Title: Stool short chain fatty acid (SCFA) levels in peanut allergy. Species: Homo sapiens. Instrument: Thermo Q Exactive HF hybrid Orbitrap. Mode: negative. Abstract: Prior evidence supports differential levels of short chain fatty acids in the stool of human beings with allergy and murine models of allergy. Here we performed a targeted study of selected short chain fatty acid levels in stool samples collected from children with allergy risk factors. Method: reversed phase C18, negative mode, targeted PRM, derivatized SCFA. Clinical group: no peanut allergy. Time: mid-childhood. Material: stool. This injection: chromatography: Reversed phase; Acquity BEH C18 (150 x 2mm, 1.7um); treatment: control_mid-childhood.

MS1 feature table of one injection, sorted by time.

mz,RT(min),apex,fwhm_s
154.9230,4.07,1.0e4,5
311.9175,4.07,1.0e4,2
174.8636,4.07,1.0e4,3
185.9157,4.08,2.9e4,3
265.9110,4.08,2.4e4,16
263.8898,4.08,2.3e4,6
274.8594,4.08,2.3e4,5
327.9745,4.08,2.3e4,52
152.9247,4.08,2.2e4,14
198.8850,4.08,2.1e4,6
150.9337,4.08,2.1e4,5
249.9424,4.08,2.1e4,11
410.8433,4.08,1.9e4,4
267.9534,4.08,1.9e4,6
248.9222,4.08,1.6e4,8
201.9422,4.08,1.6e4,5
159.9463,4.08,1.3e4,6
218.9238,4.08,1.2e4,2
161.9130,4.08,1.1e4,3
425.8460,4.08,1.1e4,4
163.9407,4.08,2.7e4,13
292.9094,4.08,2.7e4,30
300.9192,4.08,2.5e4,10
190.8881,4.08,2.1e4,9
408.8487,4.08,2.0e4,5
159.8862,4.08,1.7e4,7
251.8225,4.08,1.6e4,3
188.8873,4.08,1.4e4,9
455.8223,4.08,1.4e4,8
314.8512,4.08,1.4e4,5
319.8898,4.08,1.2e4,11
200.8806,4.08,1.2e4,8
169.9070,4.08,1.0e4,9
261.8927,4.09,2.9e4,10
235.9910,4.09,2.7e4,4
223.9023,4.09,2.7e4,3
306.8597,4.09,2.7e4,7
198.9213,4.09,2.5e4,6
325.8684,4.09,2.5e4,3
241.8922,4.09,2.4e4,28
